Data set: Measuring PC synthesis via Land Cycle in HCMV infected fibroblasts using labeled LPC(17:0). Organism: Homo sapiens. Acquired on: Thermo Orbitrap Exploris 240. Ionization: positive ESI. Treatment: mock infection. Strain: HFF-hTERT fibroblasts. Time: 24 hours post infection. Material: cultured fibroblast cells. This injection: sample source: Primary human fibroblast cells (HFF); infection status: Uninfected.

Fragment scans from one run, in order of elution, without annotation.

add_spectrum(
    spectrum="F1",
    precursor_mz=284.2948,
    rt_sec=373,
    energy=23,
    mz_array=[284.295],
    intensity_array=[1.00]
)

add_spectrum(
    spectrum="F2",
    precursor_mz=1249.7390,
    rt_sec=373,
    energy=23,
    mz_array=[884.607,1249.738],
    intensity_array=[0.01,1.00]
)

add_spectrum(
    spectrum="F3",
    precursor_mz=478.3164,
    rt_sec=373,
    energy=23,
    mz_array=[98.015,155.159,270.254,288.091,297.373,344.144,393.476],
    intensity_array=[0.93,1.00,0.88,0.93,0.90,0.95,0.90]
)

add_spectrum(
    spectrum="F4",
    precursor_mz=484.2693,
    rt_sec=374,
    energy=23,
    mz_array=[65.032,66.021,179.182,186.999,363.719,467.359,484.275],
    intensity_array=[0.13,0.11,0.12,0.14,0.11,0.17,1.00]
)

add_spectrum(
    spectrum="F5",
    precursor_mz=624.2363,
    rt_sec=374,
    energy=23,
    mz_array=[107.090,141.069,295.103,391.812,454.734,465.198],
    intensity_array=[0.73,0.89,1.00,0.84,0.67,0.73]
)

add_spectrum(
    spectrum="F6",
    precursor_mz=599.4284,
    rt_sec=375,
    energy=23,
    mz_array=[87.061,89.040,99.036,106.084,599.428],
    intensity_array=[0.01,0.01,0.01,0.01,1.00]
)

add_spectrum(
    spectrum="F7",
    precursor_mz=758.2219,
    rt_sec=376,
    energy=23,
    mz_array=[149.045,184.073,239.095,281.051,299.062,355.070,359.028,415.037,429.089,433.233,445.234,447.247,503.107,617.512],
    intensity_array=[0.12,0.71,0.14,0.33,1.00,0.42,0.27,0.47,0.64,0.18,0.16,0.13,0.57,0.36]
)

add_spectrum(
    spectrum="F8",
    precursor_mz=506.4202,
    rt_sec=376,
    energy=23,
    mz_array=[59.874,66.284,74.140,83.044,127.498,173.327],
    intensity_array=[0.94,0.89,0.89,0.88,1.00,0.92]
)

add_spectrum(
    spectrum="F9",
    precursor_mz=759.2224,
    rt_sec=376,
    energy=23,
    mz_array=[184.073,281.051,299.062,300.062,355.071,359.029,360.031,415.035,416.037,429.089,430.089,503.108,504.109,617.512],
    intensity_array=[1.00,0.37,0.90,0.56,0.33,0.26,0.22,0.38,0.31,0.42,0.40,0.22,0.46,0.47]
)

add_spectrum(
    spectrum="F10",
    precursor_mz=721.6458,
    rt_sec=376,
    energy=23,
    mz_array=[184.073,185.077,341.074,380.316,467.362,612.919,703.578,721.645],
    intensity_array=[0.33,0.01,0.01,0.01,0.02,0.01,0.02,1.00]
)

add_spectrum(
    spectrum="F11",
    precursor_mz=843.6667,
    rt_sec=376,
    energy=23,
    mz_array=[120.966,133.086,184.073,277.216,283.019,339.289,385.273,407.256,447.258,459.248,460.252,505.232,506.236,559.384],
    intensity_array=[0.05,0.05,0.08,0.04,0.05,0.10,0.04,0.12,0.07,0.49,0.05,1.00,0.10,0.24]
)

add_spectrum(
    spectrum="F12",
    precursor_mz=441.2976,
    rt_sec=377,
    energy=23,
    mz_array=[69.907,86.094,168.831,182.064,315.157,328.395,355.700,441.297],
    intensity_array=[0.01,0.01,0.01,0.01,0.01,0.01,0.01,1.00]
)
